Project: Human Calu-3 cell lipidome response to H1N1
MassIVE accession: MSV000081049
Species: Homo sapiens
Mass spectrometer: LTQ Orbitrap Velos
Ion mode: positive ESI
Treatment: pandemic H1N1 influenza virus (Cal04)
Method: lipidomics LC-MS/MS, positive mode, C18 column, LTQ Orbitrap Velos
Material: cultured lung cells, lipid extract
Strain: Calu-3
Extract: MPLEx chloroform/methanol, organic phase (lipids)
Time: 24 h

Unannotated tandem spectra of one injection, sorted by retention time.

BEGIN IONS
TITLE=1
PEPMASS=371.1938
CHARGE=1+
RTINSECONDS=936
83.095 3
101.103 4
158.981 45
164.961 8
211.034 7
215.031 100
259.148 8
315.166 6
328.979 8
353.243 4
355.088 13
END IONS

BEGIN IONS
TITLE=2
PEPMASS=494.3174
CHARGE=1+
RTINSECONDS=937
184.027 23
476.315 100
END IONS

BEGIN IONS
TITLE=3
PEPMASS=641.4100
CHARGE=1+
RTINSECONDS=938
326.983 57
397.283 31
496.309 34
503.468 38
543.290 53
545.422 95
552.352 30
556.366 31
559.515 36
583.308 32
584.283 31
585.344 100
623.420 62
624.401 84
END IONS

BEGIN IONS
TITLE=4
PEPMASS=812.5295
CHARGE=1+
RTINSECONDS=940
207.978 80
454.261 6
528.589 4
532.061 7
592.487 4
605.557 100
627.526 69
645.582 13
714.703 44
725.488 93
726.233 5
785.594 4
794.370 7
795.602 69
END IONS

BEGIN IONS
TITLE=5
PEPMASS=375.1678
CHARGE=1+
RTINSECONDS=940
263.043 46
319.105 100
375.167 58
END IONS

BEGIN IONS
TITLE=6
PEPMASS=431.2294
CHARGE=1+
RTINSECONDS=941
98.983 58
208.950 14
210.947 6
263.043 8
319.105 55
375.166 100
END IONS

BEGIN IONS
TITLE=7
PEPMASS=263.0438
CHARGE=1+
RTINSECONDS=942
93.052 3
109.137 5
121.088 4
141.118 5
175.174 9
205.027 5
217.263 3
221.279 5
230.762 4
245.228 100
END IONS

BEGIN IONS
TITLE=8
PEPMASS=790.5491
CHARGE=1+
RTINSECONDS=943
605.566 100
730.048 3
772.618 5
773.621 13
END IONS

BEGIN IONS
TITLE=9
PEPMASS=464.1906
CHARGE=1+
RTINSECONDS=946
256.967 31
257.906 18
327.382 10
371.134 20
376.280 11
390.115 16
408.273 23
422.246 10
429.362 15
433.294 18
435.128 17
445.439 29
446.213 33
447.258 100
END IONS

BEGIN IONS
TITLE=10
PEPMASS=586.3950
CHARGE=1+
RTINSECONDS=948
431.382 3
487.409 13
525.405 7
526.307 13
527.259 4
545.286 6
551.620 3
568.517 11
569.477 100
586.389 7
END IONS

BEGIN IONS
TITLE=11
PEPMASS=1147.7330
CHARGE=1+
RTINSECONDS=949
531.245 26
547.263 34
661.260 65
771.214 18
847.575 18
1067.716 14
1089.578 28
1103.885 68
1118.728 100
1129.962 74
END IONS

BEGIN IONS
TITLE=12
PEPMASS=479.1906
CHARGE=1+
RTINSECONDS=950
147.084 12
161.063 6
195.023 9
197.122 4
272.957 100
323.127 5
329.262 4
416.286 5
423.125 9
424.122 10
447.341 5
450.142 4
461.540 12
462.275 5
END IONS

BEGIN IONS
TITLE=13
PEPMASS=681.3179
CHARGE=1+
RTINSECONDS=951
195.022 100
565.240 16
602.802 7
623.030 5
636.444 16
656.184 4
662.252 22
663.644 18
END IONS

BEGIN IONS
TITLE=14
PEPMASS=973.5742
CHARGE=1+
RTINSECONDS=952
319.105 10
375.167 100
431.228 39
487.290 7
END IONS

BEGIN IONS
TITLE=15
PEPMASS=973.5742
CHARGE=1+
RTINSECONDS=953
263.067 4
319.088 8
375.161 52
431.218 42
487.306 100
END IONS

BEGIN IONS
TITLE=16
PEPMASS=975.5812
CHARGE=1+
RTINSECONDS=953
319.103 13
320.108 12
375.166 100
376.170 100
377.173 37
431.228 32
432.230 46
433.235 21
487.291 4
488.293 7
489.297 3
END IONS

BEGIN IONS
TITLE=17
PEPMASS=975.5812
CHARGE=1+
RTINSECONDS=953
262.962 5
319.092 11
320.076 8
375.183 43
376.157 49
377.169 16
431.226 33
432.232 43
433.234 18
487.333 60
488.316 100
489.292 53
END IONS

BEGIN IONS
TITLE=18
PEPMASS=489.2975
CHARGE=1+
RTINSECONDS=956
117.018 4
214.999 3
304.680 3
319.099 6
320.108 26
321.110 22
375.173 10
376.170 65
377.172 100
415.187 4
431.221 5
432.227 4
433.235 8
435.471 3
END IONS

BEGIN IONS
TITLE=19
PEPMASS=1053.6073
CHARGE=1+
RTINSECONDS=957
539.268 18
549.368 17
551.158 16
565.346 10
567.349 15
583.645 19
585.556 9
622.351 11
683.236 16
997.605 100
998.590 9
1010.642 30
1035.751 20
END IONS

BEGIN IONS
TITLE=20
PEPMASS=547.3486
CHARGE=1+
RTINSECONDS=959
100.092 6
211.037 13
404.379 54
405.395 19
406.360 23
460.187 10
480.944 9
486.099 6
487.205 100
505.412 44
506.357 9
519.626 15
529.316 32
530.302 51
END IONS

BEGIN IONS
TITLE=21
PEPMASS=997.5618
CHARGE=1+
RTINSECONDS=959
374.146 4
453.207 4
454.208 5
491.188 3
509.271 65
510.274 100
511.101 18
511.278 60
557.196 3
568.189 4
630.902 3
777.044 3
933.740 3
957.769 3
END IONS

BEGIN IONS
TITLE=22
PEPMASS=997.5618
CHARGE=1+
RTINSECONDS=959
509.328 34
510.288 100
511.349 41
940.581 12
941.532 13
END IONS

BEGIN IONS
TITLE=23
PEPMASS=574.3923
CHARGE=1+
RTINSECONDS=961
166.088 4
377.196 4
403.319 5
430.737 8
431.344 14
486.733 17
487.378 100
488.238 7
513.158 8
529.471 8
530.439 14
539.695 5
556.529 12
557.426 10
END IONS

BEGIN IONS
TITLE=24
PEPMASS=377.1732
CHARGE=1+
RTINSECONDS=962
263.043 6
264.046 23
265.048 31
319.104 3
320.108 35
321.111 100
377.173 80
END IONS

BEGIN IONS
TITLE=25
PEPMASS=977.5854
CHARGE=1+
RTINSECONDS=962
264.049 8
265.047 7
319.104 23
320.110 32
321.110 28
322.115 11
375.168 48
376.170 100
377.172 96
378.176 47
379.177 13
415.185 7
431.222 10
434.235 6
END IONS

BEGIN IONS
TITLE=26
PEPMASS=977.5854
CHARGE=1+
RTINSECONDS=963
375.162 31
376.230 60
377.134 52
378.155 22
431.300 24
432.228 46
433.233 49
434.192 29
487.333 31
488.336 68
489.313 100
490.319 78
491.384 33
921.620 12
END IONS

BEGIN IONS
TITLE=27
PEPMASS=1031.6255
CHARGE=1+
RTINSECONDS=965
109.882 6
156.159 7
203.846 6
205.784 6
215.790 6
341.998 6
389.942 6
415.190 8
566.864 6
722.299 6
861.758 6
919.366 27
975.429 100
976.430 33
END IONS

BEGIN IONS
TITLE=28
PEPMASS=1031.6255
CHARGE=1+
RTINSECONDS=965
529.174 3
918.322 4
919.431 4
920.426 6
974.598 64
975.518 100
976.554 40
986.179 3
1012.614 5
1014.730 5
1015.495 9
1031.630 20
END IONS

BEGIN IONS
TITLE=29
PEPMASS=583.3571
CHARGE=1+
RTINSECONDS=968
97.075 65
123.115 5
263.034 7
319.087 5
359.124 5
374.146 5
375.153 22
431.215 8
448.830 5
473.139 37
525.244 100
531.263 5
543.252 7
561.244 6
END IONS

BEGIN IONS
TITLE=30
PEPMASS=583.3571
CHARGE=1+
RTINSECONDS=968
284.938 6
371.357 5
455.393 4
464.204 3
473.243 42
525.365 100
528.064 4
543.357 9
552.840 6
554.281 4
555.469 8
564.444 12
565.288 23
566.429 6
END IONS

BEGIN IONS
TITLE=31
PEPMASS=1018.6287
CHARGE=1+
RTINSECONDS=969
375.153 4
376.152 6
431.213 4
531.252 97
532.256 100
571.191 11
589.206 4
END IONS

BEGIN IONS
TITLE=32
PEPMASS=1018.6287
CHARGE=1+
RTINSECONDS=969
413.218 3
531.413 87
532.380 100
571.275 9
795.409 3
END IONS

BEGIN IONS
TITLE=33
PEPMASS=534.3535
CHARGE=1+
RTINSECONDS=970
320.108 4
321.110 4
375.166 20
376.170 75
377.173 100
431.229 3
432.231 35
433.234 79
488.295 4
489.296 26
END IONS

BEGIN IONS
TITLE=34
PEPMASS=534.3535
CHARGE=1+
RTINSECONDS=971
432.323 7
433.266 19
487.689 4
488.414 17
489.315 100
END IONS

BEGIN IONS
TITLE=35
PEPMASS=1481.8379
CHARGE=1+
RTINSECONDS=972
284.100 22
531.509 58
603.681 31
872.465 37
878.518 29
994.702 64
995.688 100
1033.592 86
1171.916 23
1301.710 48
1426.012 95
1435.723 35
1463.913 32
1481.848 50
END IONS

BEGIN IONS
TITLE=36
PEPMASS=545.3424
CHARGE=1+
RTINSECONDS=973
184.042 100
185.083 10
215.036 8
279.238 4
368.365 10
485.168 6
526.432 31
527.560 6
528.505 5
529.292 9
END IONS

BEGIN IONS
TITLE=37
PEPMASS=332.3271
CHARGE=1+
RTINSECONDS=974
119.084 86
212.234 32
332.327 100
END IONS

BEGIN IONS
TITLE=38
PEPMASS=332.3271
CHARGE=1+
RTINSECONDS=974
119.124 42
142.393 7
178.257 8
212.206 100
213.515 11
END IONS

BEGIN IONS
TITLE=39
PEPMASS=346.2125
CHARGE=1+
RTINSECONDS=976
207.008 37
231.792 48
239.294 62
245.012 51
261.014 100
286.049 70
328.103 80
END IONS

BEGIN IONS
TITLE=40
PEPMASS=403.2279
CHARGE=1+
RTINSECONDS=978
266.124 40
291.230 34
320.298 51
329.152 90
343.155 42
345.320 44
358.922 48
360.840 36
366.359 79
367.311 27
371.351 46
384.369 84
385.254 100
386.340 29
END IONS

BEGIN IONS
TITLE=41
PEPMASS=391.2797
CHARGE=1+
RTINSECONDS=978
149.021 100
161.034 34
167.031 8
179.044 11
193.098 11
313.155 6
335.039 16
END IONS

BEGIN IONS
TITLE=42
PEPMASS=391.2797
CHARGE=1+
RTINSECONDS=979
148.988 78
160.999 7
166.995 7
195.064 5
261.147 16
279.107 69
299.148 5
305.941 6
313.217 100
331.136 5
333.339 6
335.035 61
373.150 14
374.140 6
END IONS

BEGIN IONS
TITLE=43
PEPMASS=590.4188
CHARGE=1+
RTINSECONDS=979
121.063 25
131.068 5
133.084 100
147.078 14
149.094 7
165.089 33
177.109 23
191.104 4
209.114 14
247.202 47
273.217 6
291.228 80
335.253 6
447.252 6
END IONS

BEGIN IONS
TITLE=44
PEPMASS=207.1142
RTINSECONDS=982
91.053 94
129.068 61
207.114 100
END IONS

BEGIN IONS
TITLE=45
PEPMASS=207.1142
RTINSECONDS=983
91.025 27
129.027 100
165.152 4
189.172 11
END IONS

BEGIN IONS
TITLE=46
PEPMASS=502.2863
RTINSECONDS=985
361.250 100
484.314 12
485.355 20
END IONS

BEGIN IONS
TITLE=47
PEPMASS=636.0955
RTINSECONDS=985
90.062 9
131.069 9
133.084 100
134.088 29
147.079 12
165.088 17
166.093 9
177.109 27
247.202 11
248.206 18
291.228 33
292.231 42
293.237 17
580.225 19
END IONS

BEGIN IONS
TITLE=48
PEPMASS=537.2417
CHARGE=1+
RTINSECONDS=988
281.062 13
282.080 17
433.290 6
452.153 6
453.244 9
479.262 18
493.179 6
496.160 8
503.227 5
504.237 38
519.380 28
520.144 100
520.861 5
528.442 24
END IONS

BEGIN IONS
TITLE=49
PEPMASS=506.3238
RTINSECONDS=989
108.043 35
127.944 13
155.008 41
168.837 11
187.839 12
245.011 11
265.250 20
376.169 54
377.173 79
432.228 36
433.234 100
474.064 13
489.297 78
END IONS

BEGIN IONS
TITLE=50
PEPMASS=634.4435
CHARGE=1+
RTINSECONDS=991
121.063 23
131.068 7
133.084 100
147.078 15
149.094 8
163.109 6
165.089 26
177.110 22
191.103 5
209.114 11
247.202 42
273.217 7
291.228 75
335.252 5
END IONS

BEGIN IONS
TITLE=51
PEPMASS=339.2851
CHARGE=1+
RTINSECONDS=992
95.084 12
97.100 10
107.084 4
109.100 9
111.115 4
121.100 13
123.115 4
135.115 12
149.130 7
163.146 3
247.239 5
265.249 5
283.142 11
339.285 100
END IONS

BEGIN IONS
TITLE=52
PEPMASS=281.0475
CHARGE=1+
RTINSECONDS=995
149.197 13
169.143 8
199.154 10
221.192 17
225.105 8
237.212 11
239.204 8
244.279 6
245.296 10
250.306 16
262.286 21
263.278 100
264.146 9
265.014 7
END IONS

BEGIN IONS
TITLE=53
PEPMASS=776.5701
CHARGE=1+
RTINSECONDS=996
117.089 7
133.084 100
142.061 4
177.109 20
184.070 40
234.094 4
239.230 5
255.015 5
298.819 4
356.880 5
360.805 4
474.288 4
528.883 4
590.629 4
END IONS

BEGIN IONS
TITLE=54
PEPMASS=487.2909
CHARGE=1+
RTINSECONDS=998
319.105 21
375.167 100
431.228 15
END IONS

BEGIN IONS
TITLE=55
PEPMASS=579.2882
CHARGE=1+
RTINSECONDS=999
95.084 3
117.008 36
331.126 36
359.076 7
369.177 6
377.086 15
387.187 72
393.082 4
409.112 21
415.136 5
433.148 100
465.173 97
493.083 3
523.149 9
END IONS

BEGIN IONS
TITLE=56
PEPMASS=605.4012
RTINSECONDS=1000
93.069 12
95.084 100
97.100 66
109.100 88
111.115 37
121.099 47
123.115 40
135.115 41
137.130 24
149.130 20
151.146 18
247.238 33
265.249 82
267.265 36
END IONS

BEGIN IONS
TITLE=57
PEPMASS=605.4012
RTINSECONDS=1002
265.276 11
267.314 8
531.531 5
545.337 11
546.472 22
547.379 100
587.525 12
588.508 11
END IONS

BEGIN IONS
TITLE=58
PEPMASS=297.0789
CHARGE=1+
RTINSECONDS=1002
91.053 100
95.084 15
105.068 26
109.100 13
129.068 11
167.083 14
181.098 25
193.098 42
205.098 53
219.113 42
241.059 11
261.217 11
279.228 38
281.047 21
END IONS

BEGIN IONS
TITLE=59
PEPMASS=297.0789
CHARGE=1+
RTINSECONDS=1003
141.092 3
181.093 9
193.155 4
205.165 5
219.037 69
279.205 75
281.031 100
END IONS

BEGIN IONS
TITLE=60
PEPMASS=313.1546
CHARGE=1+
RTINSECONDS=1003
91.053 63
105.032 30
105.068 3
107.048 18
111.043 4
115.053 6
117.068 100
167.083 4
193.098 11
207.114 4
217.098 13
235.108 9
295.144 3
313.153 7
END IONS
